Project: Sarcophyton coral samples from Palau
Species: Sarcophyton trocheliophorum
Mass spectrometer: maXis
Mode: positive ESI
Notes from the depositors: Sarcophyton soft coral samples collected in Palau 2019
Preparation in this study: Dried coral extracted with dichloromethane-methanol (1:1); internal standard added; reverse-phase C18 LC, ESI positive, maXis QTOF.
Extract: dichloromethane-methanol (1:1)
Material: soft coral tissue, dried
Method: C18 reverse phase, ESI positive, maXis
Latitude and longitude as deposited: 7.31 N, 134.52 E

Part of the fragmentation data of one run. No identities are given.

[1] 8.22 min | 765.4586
mz	INTENSITY
104.0765	0.110
133.0742	0.161
151.0531	0.080
184.0530	1.000
331.1801	0.080
339.1869	0.096
350.2321	0.099
418.2885	0.089
428.3670	0.111
447.2813	0.110
489.2489	0.125
517.2686	0.145
518.2816	0.082
631.4623	0.101
744.4737	0.091
746.5528	0.113
747.5604	0.099
751.4928	0.104
762.4922	0.258
763.4997	0.875
763.6099	0.117
765.4561	0.901

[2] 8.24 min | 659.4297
mz	INTENSITY
297.1931	0.079
325.2021	0.092
327.1805	0.060
337.1665	0.455
338.1726	0.091
339.1835	0.593
340.1860	0.227
341.1986	0.234
342.2024	0.085
343.2141	0.320
344.2184	0.048
355.1795	0.224
356.1838	0.053
357.1960	0.212
358.1980	0.062
359.2132	0.068
371.1745	0.083
373.1914	0.091
656.4208	0.196
656.5389	0.046
657.4199	0.529
659.4272	1.000

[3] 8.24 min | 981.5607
mz	INTENSITY
131.0628	0.022
159.0950	0.031
161.1043	0.021
175.0930	0.033
184.0534	0.021
301.2033	0.025
315.1863	0.023
365.1940	0.024
373.1967	0.036
386.1838	0.022
451.3187	0.027
455.3434	0.021
554.3640	0.022
600.4172	0.034
679.3235	0.071
680.3392	0.031
977.6287	0.032
978.5938	0.021
978.6425	0.041
979.5997	0.047
979.6508	0.049
981.5582	1.000

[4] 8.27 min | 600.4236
mz	INTENSITY
99.0137	0.011
109.0728	0.010
119.0574	0.014
121.0735	0.010
131.0607	0.011
133.0758	0.012
145.0756	0.018
147.0936	0.021
149.0732	0.012
149.1074	0.012
157.0774	0.015
171.0945	0.014
173.0742	0.013
183.0992	0.010
197.1169	0.010
223.1343	0.011
344.1739	0.281
345.1790	0.078
597.4234	0.027
597.4908	0.010
598.4023	0.010
600.4229	1.000

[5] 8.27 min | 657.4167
mz	INTENSITY
297.1937	0.116
325.2034	0.127
337.1671	0.287
338.1748	0.113
339.1826	0.894
340.1870	0.308
341.1992	0.584
342.2042	0.129
343.2135	0.310
355.1793	0.296
356.1825	0.126
357.1936	0.310
359.2108	0.110
371.1765	0.221
373.1910	0.156
385.1880	0.134
403.2041	0.104
532.4701	0.106
637.4415	0.191
654.4256	0.126
655.4330	0.975
657.4196	1.000

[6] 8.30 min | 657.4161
mz	INTENSITY
161.0701	0.144
311.1878	0.139
325.2052	0.186
337.1673	0.170
339.1842	0.814
340.1883	0.329
341.1973	0.529
342.2018	0.154
343.1759	0.136
343.2137	0.333
355.1785	0.689
356.1861	0.204
357.1941	0.539
371.1755	0.312
373.1921	0.381
385.1919	0.169
401.1889	0.135
637.4211	0.147
654.4034	0.121
654.5698	0.138
655.4185	0.994
657.4222	1.000

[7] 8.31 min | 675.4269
mz	INTENSITY
271.1164	0.161
311.1906	0.140
325.2046	0.203
327.2188	0.130
337.1672	0.175
339.1815	0.510
340.1865	0.182
341.1992	1.000
342.2025	0.399
343.1828	0.166
343.2149	0.382
355.1788	0.744
356.1830	0.302
357.1954	0.386
359.2105	0.208
371.1772	0.306
373.1877	0.256
547.5251	0.161
659.4311	0.230
672.4010	0.369
673.4201	0.743
675.4248	0.915

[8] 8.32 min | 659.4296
mz	INTENSITY
175.0913	0.017
311.1874	0.020
327.1798	0.023
337.1657	0.023
339.1833	0.088
340.1884	0.061
341.1974	0.062
342.2100	0.023
343.1772	0.022
343.2130	0.059
355.1789	0.237
356.1825	0.050
357.1946	0.072
359.2073	0.015
371.1762	0.082
372.1781	0.016
373.1921	0.071
374.1939	0.016
639.4125	0.017
656.4288	0.078
657.4254	0.234
659.4291	1.000

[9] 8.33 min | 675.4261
mz	INTENSITY
171.0955	0.106
325.1317	0.113
325.2041	0.179
339.1845	0.427
341.2011	0.603
343.2122	0.140
355.1794	0.429
356.1843	0.125
357.1927	0.334
358.2003	0.140
359.2097	0.219
371.1792	0.180
373.1890	0.134
389.1862	0.184
507.2814	0.125
547.5266	0.123
613.4401	0.105
672.3956	0.316
672.4718	0.130
673.4379	0.588
673.5134	0.102
675.4241	1.000

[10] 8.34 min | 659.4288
mz	INTENSITY
175.0896	0.010
243.1222	0.009
250.1418	0.011
310.1796	0.010
325.2018	0.013
339.1837	0.046
340.1870	0.018
341.1980	0.044
342.2015	0.015
343.2139	0.027
355.1786	0.075
356.1843	0.024
357.1963	0.023
359.2100	0.011
371.1719	0.021
373.1889	0.019
375.2071	0.010
638.4123	0.031
639.4081	0.010
656.4193	0.054
657.4290	0.134
659.4296	1.000

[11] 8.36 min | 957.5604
mz	INTENSITY
104.0765	0.009
339.1811	0.011
371.1769	0.007
518.4872	0.013
637.3979	0.011
655.3309	0.033
655.4247	0.008
656.3340	0.019
679.3294	0.033
680.3408	0.009
681.3441	0.011
682.3580	0.014
706.3397	0.007
707.3654	0.007
795.5000	0.016
796.5114	0.009
938.6046	0.012
939.6266	0.009
953.6315	0.009
954.6065	0.008
955.5919	0.010
957.5609	1.000

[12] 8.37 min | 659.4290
mz	INTENSITY
149.0728	0.016
325.2027	0.014
327.1806	0.020
327.2186	0.018
339.1828	0.063
340.1917	0.027
341.2002	0.059
342.2084	0.020
343.2137	0.040
355.1805	0.054
357.1941	0.044
359.2118	0.014
371.1748	0.048
372.1768	0.016
373.1903	0.027
375.2109	0.015
597.4114	0.015
638.4097	0.038
639.4071	0.017
656.4243	0.060
657.4245	0.162
659.4292	1.000

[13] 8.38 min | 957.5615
mz	INTENSITY
163.0509	0.012
175.0880	0.016
225.1547	0.013
339.1855	0.014
355.1820	0.024
371.1721	0.016
390.0297	0.018
518.4872	0.019
560.3578	0.018
561.3818	0.013
637.4151	0.021
639.4050	0.019
642.4204	0.013
643.4182	0.013
655.3264	0.056
681.3485	0.023
705.3520	0.028
796.5132	0.018
938.6100	0.025
953.6193	0.023
955.6268	0.026
957.5601	1.000

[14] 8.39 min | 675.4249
mz	INTENSITY
325.1317	0.054
327.2192	0.072
339.1830	0.225
341.1985	0.265
343.1798	0.068
343.2145	0.156
355.1773	0.183
356.1842	0.090
357.1916	0.133
359.2130	0.133
371.1756	0.118
373.1854	0.100
375.2419	0.065
387.1728	0.055
613.4436	0.120
614.4511	0.063
657.4153	0.072
658.4164	0.057
672.4023	0.190
673.4281	0.229
673.5174	0.055
675.4251	1.000

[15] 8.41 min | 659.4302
mz	INTENSITY
257.1381	0.061
271.1123	0.062
325.2027	0.062
327.1765	0.071
339.1848	0.226
340.1874	0.108
341.1970	0.266
342.2029	0.062
343.2154	0.185
355.1787	0.237
356.1843	0.058
357.1928	0.156
359.2092	0.091
371.1738	0.218
372.1743	0.056
373.1891	0.167
375.2097	0.061
389.1854	0.054
597.4108	0.085
656.4117	0.206
657.4201	0.833
659.4287	1.000

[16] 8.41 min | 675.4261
mz	INTENSITY
325.1354	0.088
327.1806	0.065
327.2193	0.065
339.1849	0.215
340.1852	0.086
341.1998	0.305
343.2155	0.118
355.1794	0.240
356.1837	0.107
357.1959	0.293
359.2125	0.136
371.1767	0.184
373.1917	0.148
389.1867	0.070
529.5162	0.068
613.4446	0.208
614.4537	0.075
657.4193	0.129
658.4199	0.078
672.4163	0.128
673.4115	0.334
675.4247	1.000

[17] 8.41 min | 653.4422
mz	INTENSITY
131.0603	0.325
133.0741	0.454
147.0938	0.287
149.0721	0.500
163.0520	0.312
163.0893	0.289
175.0899	0.359
203.1613	0.555
269.2100	0.413
287.2242	0.470
313.1691	0.396
315.1841	0.389
331.1796	0.454
333.1959	0.282
337.1646	0.389
338.1760	0.505
339.1836	0.752
341.1970	0.307
355.1783	1.000
356.2128	0.594
371.1758	0.311
651.4237	0.945

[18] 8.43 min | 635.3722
mz	INTENSITY
321.1744	0.047
331.1833	0.024
337.1675	1.000
338.1716	0.188
339.1783	0.049
355.1797	0.062
356.1807	0.021
632.4122	0.037
633.4196	0.069
635.3740	0.135

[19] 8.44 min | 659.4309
mz	INTENSITY
310.1774	0.112
311.1842	0.073
325.2004	0.089
327.1475	0.109
327.2188	0.113
337.1680	0.082
339.1839	0.476
340.1865	0.184
341.1982	0.437
342.2043	0.102
343.2151	0.319
355.1789	0.439
356.1834	0.133
357.1954	0.274
358.2001	0.084
359.2118	0.148
371.1730	0.210
373.1897	0.189
639.4260	0.080
656.4214	0.358
657.4213	1.000
659.4269	0.907

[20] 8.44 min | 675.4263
mz	INTENSITY
325.2028	0.294
326.2057	0.093
327.2182	0.236
329.2304	0.106
339.1819	0.378
340.1880	0.096
341.1981	0.455
342.2017	0.133
343.1788	0.091
343.2140	0.205
355.1801	0.410
356.1825	0.130
357.1966	0.373
359.2076	0.244
371.1750	0.238
372.1777	0.092
389.1866	0.086
642.4272	0.093
672.4238	0.170
673.4537	0.597
673.5215	0.111
675.4258	1.000

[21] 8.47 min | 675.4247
mz	INTENSITY
315.1439	0.170
317.1606	0.125
325.2023	0.452
327.2192	0.253
339.1829	0.632
340.1859	0.144
341.1990	0.504
342.2026	0.199
343.2124	0.272
355.1783	0.507
356.1842	0.171
357.1952	0.440
358.1988	0.136
359.2091	0.436
371.1734	0.293
373.1888	0.152
389.1852	0.140
613.4421	0.126
672.4025	0.214
672.5150	0.120
673.4563	1.000
675.4313	0.876

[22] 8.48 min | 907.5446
mz	INTENSITY
184.0528	0.006
297.1729	0.005
313.2690	0.009
355.1804	0.006
497.3049	0.005
651.3052	0.020
652.3035	0.008
659.3639	0.061
660.3674	0.014
661.3575	0.008
745.4956	0.011
746.4836	0.007
851.5654	0.007
903.6810	0.006
904.6571	0.006
905.5949	0.007
905.6455	0.007
907.5429	1.000

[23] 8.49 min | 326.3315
mz	INTENSITY
74.0256	0.019
88.0432	0.020
93.0373	0.023
97.0343	0.030
102.0610	0.027
116.0791	0.023
143.0623	0.020
153.1409	0.020
158.1314	0.025
215.8723	0.024
218.8484	0.019
220.2732	0.020
251.8934	0.020
256.2483	0.475
257.2523	0.129
258.2573	0.025
261.8767	0.025
285.2642	0.020
324.2166	0.018
326.3314	1.000

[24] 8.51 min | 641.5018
mz	INTENSITY
95.0548	0.070
109.0718	0.093
123.0902	0.094
243.1952	0.063
260.2226	0.347
261.2266	0.067
262.2392	0.071
334.3014	0.251
338.1750	0.229
339.1796	0.138
341.2006	0.061
355.1807	0.087
357.1990	0.073
498.4649	0.713
499.4678	0.343
500.4744	0.095
502.4964	0.059
516.4750	1.000
517.4791	0.373
518.4850	0.125
623.4879	0.059
639.4105	0.333

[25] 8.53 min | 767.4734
mz	INTENSITY
104.0771	0.011
133.0748	0.010
135.0910	0.012
145.0761	0.010
161.1110	0.009
175.1282	0.009
184.0536	0.107
185.0547	0.010
243.0677	0.009
307.2160	0.010
333.2325	0.022
491.2581	0.218
492.2620	0.060
493.2724	0.012
517.2745	0.143
518.2767	0.030
519.2776	0.008
764.5073	0.010
764.5729	0.023
765.5092	0.029
765.5712	0.017
767.4727	1.000

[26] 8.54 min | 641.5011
mz	INTENSITY
109.0729	0.100
131.0590	0.066
260.2234	0.366
261.2254	0.079
262.2387	0.077
280.2509	0.071
325.2018	0.084
334.3034	0.222
338.1758	0.083
339.1787	0.095
341.1985	0.066
355.1764	0.129
357.1946	0.077
498.4656	0.755
499.4680	0.248
500.4742	0.139
502.4995	0.070
516.4755	1.000
517.4787	0.448
518.4853	0.119
621.4113	0.069
639.4082	0.253

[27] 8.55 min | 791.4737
mz	INTENSITY
104.0785	0.024
119.0585	0.043
135.0927	0.024
184.0518	0.106
190.0771	0.019
243.0669	0.035
339.2805	0.023
358.2260	0.026
359.2176	0.020
497.3036	0.022
515.2575	0.186
516.2665	0.069
517.2728	0.157
518.2803	0.034
733.5118	0.020
770.5617	0.035
771.5541	0.032
772.5796	0.053
787.5647	0.026
788.5637	0.109
789.5156	0.127
791.4722	1.000

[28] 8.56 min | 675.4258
mz	INTENSITY
161.0714	0.080
163.0509	0.082
175.0889	0.089
230.1731	0.055
231.1194	0.051
232.1255	0.172
339.1847	0.071
340.1898	0.057
341.2007	0.084
343.1776	0.118
355.1780	1.000
356.1822	0.260
357.1952	0.114
371.1765	0.148
449.2607	0.273
450.2639	0.087
503.3119	0.062
657.4083	0.099
658.4240	0.064
672.4465	0.052
673.4228	0.100
675.4267	0.308

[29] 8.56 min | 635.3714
mz	INTENSITY
107.0542	0.036
145.0775	0.030
147.0911	0.027
161.0729	0.029
161.1088	0.028
175.0918	0.044
177.0695	0.046
203.1607	0.032
297.1941	0.029
313.1699	0.031
321.1720	1.000
322.1755	0.222
331.1807	0.034
337.1677	0.269
338.1723	0.103
339.1837	0.112
340.1841	0.026
355.1777	0.042
632.4300	0.042
633.1526	0.146
633.4185	0.042
635.3685	0.086

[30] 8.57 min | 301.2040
mz	INTENSITY
93.0383	0.255
105.0411	0.613
107.0557	0.384
119.0588	0.822
121.0738	0.379
131.0584	0.466
133.0737	0.441
135.0562	0.307
135.0908	0.255
143.0612	0.292
145.0763	0.678
147.0560	0.416
147.0942	0.463
149.0711	0.314
157.0775	0.497
159.0929	0.531
161.0733	0.329
163.0898	0.369
171.0934	0.297
173.1096	0.265
175.0917	1.000
189.1071	0.586

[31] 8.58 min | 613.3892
mz	INTENSITY
84.9957	0.058
117.0421	0.056
123.0877	0.076
133.0744	0.093
163.0533	0.132
175.0530	0.051
177.0685	0.156
197.1107	0.054
211.1287	0.061
213.1082	0.053
269.1771	0.085
281.1760	0.058
297.1766	0.093
299.1875	0.063
315.1829	0.084
355.0621	0.132
357.1959	0.078
359.2171	0.065
610.4238	0.105
610.5042	0.325
611.4286	1.000
611.5104	0.135

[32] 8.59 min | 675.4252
mz	INTENSITY
163.0498	0.098
175.0874	0.132
231.1172	0.045
232.1272	0.174
325.2021	0.048
327.1826	0.075
339.1826	0.057
340.1901	0.068
341.1994	0.106
343.1788	0.122
353.1630	0.055
355.1797	1.000
356.1844	0.213
357.1925	0.083
371.1766	0.126
449.2606	0.230
450.2634	0.080
657.4209	0.049
658.4165	0.055
672.4517	0.261
673.4534	0.151
675.4216	0.177

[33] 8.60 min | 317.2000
mz	INTENSITY
105.0396	0.667
107.0565	0.667
109.0356	0.338
119.0576	0.860
121.0719	0.330
131.0585	0.485
133.0745	1.000
135.0536	0.286
143.0612	0.305
145.0762	0.473
147.0560	0.433
157.0781	0.434
159.0929	0.666
161.0747	0.711
163.0528	0.290
169.0784	0.385
171.0934	0.478
173.1103	0.387
175.0890	0.415
177.0686	0.360
185.1111	0.380
187.0921	0.347

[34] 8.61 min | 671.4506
mz	INTENSITY
231.1181	0.009
297.1729	0.013
315.1839	0.011
329.1637	0.007
337.1664	0.012
339.1828	0.007
340.1915	0.008
355.1789	0.210
356.1818	0.040
357.1873	0.007
373.1892	0.034
374.1924	0.009
415.2029	0.067
416.2047	0.013
528.5108	0.012
529.5153	0.006
546.5208	0.006
611.4271	0.123
612.4323	0.057
613.4320	0.011
669.4287	0.015
671.4501	1.000

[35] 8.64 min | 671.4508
mz	INTENSITY
131.0583	0.010
163.0519	0.012
262.2397	0.016
315.1863	0.011
325.2044	0.010
337.1666	0.013
339.1801	0.012
341.1999	0.016
355.1797	0.217
356.1818	0.062
357.1905	0.022
371.1749	0.013
373.1901	0.053
374.1943	0.013
415.2027	0.078
416.2064	0.021
546.5211	0.016
611.4272	0.148
612.4325	0.051
613.4437	0.010
669.4293	0.033
671.4500	1.000

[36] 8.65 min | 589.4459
mz	INTENSITY
131.0583	0.169
143.0606	0.199
147.0559	0.194
169.0791	0.367
171.0949	0.163
185.1119	0.173
191.0861	0.201
195.0973	0.319
197.0770	0.411
213.1081	0.753
214.1119	0.204
215.0886	0.173
231.1217	0.543
253.1451	0.206
279.1624	0.323
297.1729	0.797
315.1830	1.000
316.1869	0.227
333.1956	0.260
587.2352	0.156
587.5478	0.337
589.4478	0.158

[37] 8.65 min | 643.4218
mz	INTENSITY
262.2393	0.038
327.1461	0.165
328.1488	0.041
339.1847	0.031
355.1775	0.020
357.1956	0.035
387.1715	0.100
388.1733	0.023
498.4619	0.038
499.4633	0.020
500.4755	0.022
502.4954	0.024
516.4753	0.066
517.4781	0.029
518.4888	0.030
520.5032	0.021
583.3956	0.060
584.3973	0.021
640.4297	0.019
640.5204	0.033
641.4193	0.072
643.4204	1.000

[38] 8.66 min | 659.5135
mz	INTENSITY
126.0043	0.042
245.2108	0.051
262.2387	0.734
263.2414	0.146
274.2387	0.042
278.2346	0.056
292.2513	0.054
296.2462	0.187
339.1834	0.054
350.2966	0.070
355.1798	0.057
486.4649	0.074
487.4670	0.036
498.4638	0.066
516.4747	0.802
517.4777	0.320
518.4786	0.054
534.4857	1.000
535.4894	0.376
536.4923	0.065
656.4099	0.049
657.4290	0.158

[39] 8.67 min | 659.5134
mz	INTENSITY
126.0046	0.038
245.2098	0.066
262.2390	0.825
263.2410	0.166
274.2401	0.048
278.2343	0.050
292.2508	0.056
296.2467	0.211
297.2503	0.043
350.2976	0.086
355.1777	0.055
486.4640	0.085
487.4664	0.043
498.4646	0.069
516.4743	0.891
517.4781	0.355
518.4811	0.067
534.4860	1.000
535.4881	0.402
536.4918	0.076
656.4052	0.047
657.4279	0.171

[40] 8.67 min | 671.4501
mz	INTENSITY
147.0929	0.006
262.2382	0.007
325.1310	0.009
325.2054	0.013
329.1625	0.007
337.1687	0.013
339.1824	0.012
341.1959	0.006
355.1789	0.168
356.1832	0.037
357.1892	0.007
373.1908	0.029
374.1934	0.012
415.2033	0.050
416.2060	0.014
528.5063	0.010
546.5234	0.010
611.4292	0.160
612.4313	0.069
613.4327	0.012
669.4387	0.009
671.4504	1.000

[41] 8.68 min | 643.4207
mz	INTENSITY
109.0721	0.109
260.2214	0.101
262.2383	0.162
280.2509	0.081
327.1465	0.109
339.1814	0.150
341.1987	0.143
355.1772	0.109
357.1952	0.259
498.4642	0.182
500.4775	0.197
502.4976	0.134
516.4763	0.214
517.4843	0.088
518.4910	0.162
520.5008	0.158
522.5172	0.108
640.4243	0.147
640.5167	0.241
641.4268	0.373
641.5226	0.120
643.4247	1.000

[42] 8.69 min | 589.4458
mz	INTENSITY
127.0484	0.123
169.0792	0.324
171.0944	0.192
185.0751	0.153
185.1109	0.134
187.0910	0.201
189.1072	0.147
191.0873	0.153
195.0977	0.329
197.0775	0.330
213.1091	0.688
215.0901	0.133
223.0936	0.133
231.1209	0.403
253.1434	0.161
279.1608	0.295
297.1733	0.686
298.1783	0.125
315.1846	1.000
316.1872	0.210
333.1962	0.208
587.5479	0.122

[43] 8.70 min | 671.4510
mz	INTENSITY
262.2388	0.010
325.1347	0.014
325.2007	0.020
337.1673	0.020
339.1844	0.012
341.1963	0.015
355.1795	0.254
356.1846	0.064
357.1927	0.013
371.1721	0.010
373.1903	0.039
415.2030	0.076
416.2095	0.019
528.5112	0.027
546.5200	0.024
547.5249	0.009
548.5374	0.009
611.4276	0.187
612.4362	0.065
613.4323	0.025
669.4349	0.049
671.4498	1.000

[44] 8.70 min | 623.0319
mz	INTENSITY
289.9313	0.047
290.9160	0.035
291.9266	0.035
309.2078	0.053
331.9433	0.084
351.9520	0.061
393.9633	0.155
413.9709	0.097
415.9663	0.097
455.9830	0.130
457.9771	0.037
475.9904	0.164
477.9858	0.288
540.0040	0.780
541.0070	0.090
558.0156	0.254
623.0317	1.000

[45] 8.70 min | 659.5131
mz	INTENSITY
126.0049	0.028
245.2106	0.041
262.2386	0.475
263.2423	0.113
278.2364	0.028
292.2520	0.030
296.2467	0.105
350.2959	0.040
355.1797	0.102
369.1961	0.177
370.1998	0.042
429.2201	0.082
486.4636	0.063
498.4629	0.036
516.4749	0.555
517.4783	0.202
518.4820	0.034
534.4860	0.655
535.4896	0.254
536.4924	0.039
597.4127	0.058
657.4335	1.000

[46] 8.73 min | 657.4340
mz	INTENSITY
262.2388	0.324
263.2418	0.041
292.2507	0.025
296.2466	0.071
339.1833	0.028
350.2949	0.028
355.1782	0.034
357.1961	0.025
369.1950	0.215
370.1993	0.050
429.2206	0.093
486.4673	0.032
498.4657	0.035
516.4752	0.408
517.4793	0.106
534.4856	0.452
535.4879	0.092
597.4130	0.052
639.4244	0.081
640.4251	0.030
655.4018	0.026
657.4346	1.000

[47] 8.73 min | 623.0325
mz	INTENSITY
289.9312	0.049
297.1942	0.037
331.9443	0.074
351.9508	0.060
393.9641	0.144
395.9601	0.037
413.9707	0.104
415.9664	0.110
455.9824	0.134
457.9807	0.043
475.9899	0.165
477.9856	0.303
478.9833	0.040
540.0037	0.763
541.0082	0.092
558.0161	0.253
623.0319	1.000

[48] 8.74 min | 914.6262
mz	INTENSITY
179.1582	0.184
257.2119	1.000
258.2149	0.237
274.2401	0.454
275.2247	0.381
280.2507	0.845
281.2545	0.154
292.2527	0.147
376.3135	0.450
394.3247	0.649
395.3274	0.178
536.4818	0.288
537.4858	0.150
554.4915	0.999
555.4966	0.319
556.5038	0.198
572.5032	0.960
573.5080	0.365
734.5562	0.336
735.5609	0.179
896.6129	0.274
897.6166	0.156

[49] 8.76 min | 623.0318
mz	INTENSITY
269.9240	0.035
289.9310	0.055
297.1945	0.044
331.9445	0.085
337.1675	0.050
351.9522	0.065
353.9454	0.036
373.9555	0.048
393.9631	0.166
413.9704	0.107
415.9651	0.096
455.9833	0.162
457.9796	0.054
475.9905	0.181
477.9859	0.307
540.0037	0.858
541.0068	0.097
558.0154	0.267
559.0170	0.038
623.0320	1.000

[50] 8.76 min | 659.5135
mz	INTENSITY
245.2100	0.058
262.2386	0.670
263.2415	0.135
292.2509	0.052
296.2455	0.207
325.2037	0.051
350.2986	0.077
355.1800	0.083
357.1934	0.051
369.1950	0.177
429.2180	0.080
486.4664	0.071
498.4643	0.063
516.4760	0.857
517.4794	0.288
518.4811	0.062
534.4860	0.988
535.4894	0.423
536.4904	0.056
597.4145	0.052
639.4269	0.057
657.4332	1.000

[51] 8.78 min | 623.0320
mz	INTENSITY
269.9221	0.036
289.9306	0.045
291.9261	0.039
297.1937	0.045
331.9431	0.085
351.9502	0.065
353.9468	0.038
393.9634	0.186
395.9596	0.036
413.9710	0.110
415.9660	0.122
455.9828	0.160
457.9802	0.054
475.9905	0.181
477.9851	0.313
478.9831	0.042
540.0038	0.810
541.0068	0.103
558.0159	0.270
623.0321	1.000

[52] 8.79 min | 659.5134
mz	INTENSITY
126.0039	0.061
245.2109	0.065
262.2384	0.797
263.2411	0.151
292.2533	0.056
296.2477	0.216
325.2042	0.048
339.1825	0.073
350.2975	0.067
355.1823	0.082
357.1932	0.055
369.1940	0.049
486.4612	0.098
498.4626	0.058
516.4750	0.872
517.4781	0.353
518.4802	0.064
534.4854	1.000
535.4902	0.385
536.4918	0.106
639.4213	0.060
657.4340	0.334

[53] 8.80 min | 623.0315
mz	INTENSITY
84.9957	0.037
269.9233	0.043
289.9297	0.069
290.9148	0.036
297.1931	0.049
331.9442	0.108
351.9508	0.078
353.9466	0.036
373.9554	0.044
393.9630	0.206
395.9588	0.040
413.9706	0.132
415.9668	0.113
455.9830	0.184
457.9790	0.063
475.9894	0.190
477.9846	0.307
478.9841	0.040
540.0037	0.890
541.0059	0.091
558.0142	0.289
623.0311	1.000

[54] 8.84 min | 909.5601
mz	INTENSITY
307.2149	0.005
313.2615	0.007
347.0846	0.006
653.3173	0.025
659.3625	0.075
660.3644	0.021
661.3681	0.005
747.5082	0.012
909.5600	1.000

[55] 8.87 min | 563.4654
mz	INTENSITY
83.0520	0.078
121.0728	0.082
131.0575	0.086
133.0756	0.085
135.0908	0.126
149.0749	0.078
149.1094	0.163
215.1604	0.214
216.1653	0.089
233.1744	0.165
239.2187	0.113
281.2801	0.092
282.2657	0.200
289.1993	0.078
307.2153	0.364
309.3180	0.100
310.2997	0.330
311.3012	0.098
313.2630	1.000
314.2660	0.232
560.4088	0.078
561.3967	0.163

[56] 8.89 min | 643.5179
mz	INTENSITY
95.0544	0.036
109.0716	0.030
119.0582	0.027
126.0047	0.034
245.2113	0.025
256.2492	0.028
262.2385	0.655
263.2416	0.113
280.2508	0.218
281.2553	0.041
334.3005	0.040
355.1788	0.030
500.4789	0.900
501.4835	0.344
502.4879	0.065
518.4905	1.000
519.4933	0.357
520.4990	0.078
625.5046	0.037
626.5096	0.029
641.4233	0.036
643.5173	0.029

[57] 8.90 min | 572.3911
mz	INTENSITY
95.0546	0.030
133.0764	0.054
135.0539	0.026
202.1032	0.087
220.1181	0.065
230.1018	0.068
248.1128	0.238
249.1177	0.046
266.1251	0.158
267.1279	0.027
274.2029	0.199
275.2049	0.026
288.1097	0.038
348.1332	0.032
400.2386	0.123
401.2430	0.027
460.2599	0.140
461.2739	0.042
512.3668	0.125
513.3705	0.058
569.4015	0.032
572.3917	1.000

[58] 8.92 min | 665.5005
mz	INTENSITY
129.9766	0.156
147.9892	0.834
148.9926	0.025
300.2777	0.042
311.0898	0.026
329.1027	0.145
357.0995	0.111
389.1262	0.116
500.4838	0.039
518.4940	0.030
538.5193	0.146
539.5204	0.054
540.4723	0.822
541.4765	0.319
542.4786	0.054
558.4837	0.861
559.4869	0.356
560.4917	0.058
647.4894	0.029
662.4917	0.028
663.4531	0.034
665.4993	1.000

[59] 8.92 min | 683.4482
mz	INTENSITY
121.0735	0.022
169.9733	0.032
175.0906	0.021
260.2230	0.024
329.2008	0.019
355.0841	0.025
355.1786	0.134
356.1858	0.032
369.1944	0.244
370.2007	0.057
387.2050	0.028
405.1207	0.019
429.2183	0.090
430.2236	0.037
432.2487	0.022
623.4297	0.051
624.4374	0.023
625.4454	0.106
626.4466	0.035
665.4350	0.018
681.4403	0.017
683.4508	1.000

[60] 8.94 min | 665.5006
mz	INTENSITY
101.9405	0.037
129.9762	0.177
147.9891	0.943
300.2802	0.033
311.0879	0.023
329.1041	0.160
330.1078	0.031
357.0989	0.115
358.0998	0.025
389.1277	0.085
500.4811	0.033
518.4861	0.023
538.5189	0.122
539.5223	0.041
540.4734	0.807
541.4766	0.356
542.4803	0.065
558.4843	0.947
559.4879	0.381
560.4919	0.061
663.4559	0.035
665.4998	1.000

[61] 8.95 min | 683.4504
mz	INTENSITY
149.0724	0.034
169.9731	0.081
260.2229	0.044
297.1746	0.023
331.1827	0.041
355.0818	0.035
355.1776	0.032
356.1827	0.025
369.1980	0.206
370.1975	0.059
403.1075	0.042
429.2199	0.115
430.2209	0.024
623.4257	0.072
624.4277	0.039
625.4423	0.114
626.4443	0.054
627.4449	0.035
665.4374	0.042
666.4423	0.029
681.4648	0.056
683.4506	1.000

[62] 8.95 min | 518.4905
mz	INTENSITY
79.0206	0.038
81.0365	0.058
83.0529	0.036
91.0212	0.034
95.0545	0.066
97.0706	0.057
105.0397	0.045
109.0707	0.061
119.0586	0.056
133.0753	0.061
147.0902	0.038
218.1381	0.034
256.2503	0.046
262.2381	0.301
263.2405	0.049
280.2507	0.501
281.2551	0.108
334.3012	0.114
500.4785	1.000
501.4827	0.398
502.4887	0.111
518.4907	0.408

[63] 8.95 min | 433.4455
mz	INTENSITY
293.2816	0.054
294.2850	0.014
363.3654	0.153
364.3693	0.049
365.3727	0.008
430.4359	0.006
433.4456	1.000
